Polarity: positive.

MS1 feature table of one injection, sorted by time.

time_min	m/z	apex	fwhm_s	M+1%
7.07	512.414	6.2e3	3	27
7.08	709.485	3.2e3	5	-
7.09	355.282	5.2e3	4	37
7.09	473.345	3.2e3	2	-
7.09	468.441	6.4e3	3	38
7.09	442.388	3.2e3	3	-
7.10	229.139	3.8e3	7	-
7.10	184.003	5.2e3	12	-
7.10	273.917	4.4e3	22	-
7.10	354.286	3.4e3	16	-
7.11	385.291	4.5e3	4	26
7.11	429.324	3.9e3	4	28
7.11	363.310	2.9e3	3	-
7.11	788.610	2.8e3	6	-
7.11	282.903	2.7e3	14	-
7.12	280.263	2.8e3	4	-
7.13	341.265	6.7e3	2	21
7.13	297.240	5.0e3	4	-
7.14	530.321	3.5e3	3	26
7.14	487.235	4.6e3	3	31
7.14	204.625	3.6e3	3	-
7.14	272.933	2.8e3	8	-
7.15	403.283	2.0e4	3	23
7.15	572.369	9.9e3	3	28
7.15	221.120	6.6e3	3	-
7.15	334.204	4.5e3	3	-
7.15	497.172	4.2e3	3	-
7.15	441.238	3.9e3	3	26
7.15	193.118	3.9e3	3	20
7.15	348.243	3.7e3	3	-
7.15	184.113	1.8e4	3	24
7.15	351.252	1.0e4	3	-
7.15	294.670	7.5e3	4	32
7.15	219.210	7.2e3	4	-
7.15	430.209	6.2e3	3	20
7.15	397.242	5.6e3	3	36
7.15	404.291	4.3e3	3	-
7.15	293.181	3.5e3	3	27
7.15	709.495	3.5e3	5	-
7.15	238.222	3.2e3	4	-
7.15	362.245	2.6e3	3	-
7.16	450.313	5.2e3	3	27
7.16	481.201	3.4e3	4	36
7.16	344.259	2.9e3	6	-
7.18	341.304	5.1e3	10	25
7.18	472.366	3.5e3	3	-
7.19	371.766	6.0e3	66	-
7.19	273.914	3.5e3	3	-
7.20	232.890	3.0e3	25	-
7.20	548.296	3.5e3	11	27
7.20	527.317	3.5e3	9	-
7.21	359.150	7.1e3	3	27
7.21	325.205	4.4e3	3	-
7.21	125.086	6.2e3	43	-
7.21	285.221	5.0e3	3	-
7.21	409.163	3.1e3	3	-
7.22	526.313	1.4e4	9	-
7.22	197.173	1.4e4	297	-
7.22	709.486	3.6e3	3	-
7.22	425.215	2.7e3	22	-
7.22	751.393	1.2e4	3	33
7.22	522.249	6.4e3	3	32
7.22	253.652	5.2e3	4	-
7.22	550.282	4.8e3	2	-
7.22	450.330	4.6e3	2	27
7.22	445.270	3.7e3	1	-
7.23	252.643	1.7e4	3	25
7.23	504.278	1.6e4	3	22
7.23	490.326	1.3e4	3	22
7.23	294.315	8.2e3	4	25
7.23	461.234	7.4e3	3	24
7.23	337.273	6.9e3	3	-
7.23	300.288	5.7e3	3	22
7.23	263.237	5.6e3	3	-
7.23	484.252	4.2e3	3	-
7.23	506.293	3.2e3	3	-
7.23	534.299	2.9e3	2	39
7.24	239.969	2.9e3	3	-
7.24	312.325	2.7e3	4	-
7.24	530.359	5.5e3	3	-
7.24	472.359	4.2e3	12	-
7.24	439.236	3.7e3	3	31
7.25	733.401	8.0e3	3	40
7.25	767.401	3.2e3	3	40
7.25	104.106	1.7e4	4	6
7.25	379.283	1.5e4	3	27
7.25	388.391	8.2e3	3	30
7.25	209.119	6.5e3	3	26
7.25	463.240	5.1e3	3	-
7.25	287.236	2.8e3	3	-
7.26	401.266	1.5e4	3	23
7.26	274.673	4.9e3	4	40
7.26	229.142	4.1e3	3	-
7.26	721.405	2.6e3	2	-
7.26	374.302	7.9e3	4	27
7.27	445.121	3.0e3	3	-
7.28	282.277	3.6e3	4	-
7.28	273.914	3.1e3	6	-
7.29	317.178	1.5e4	3	19
7.29	335.151	8.6e3	3	21
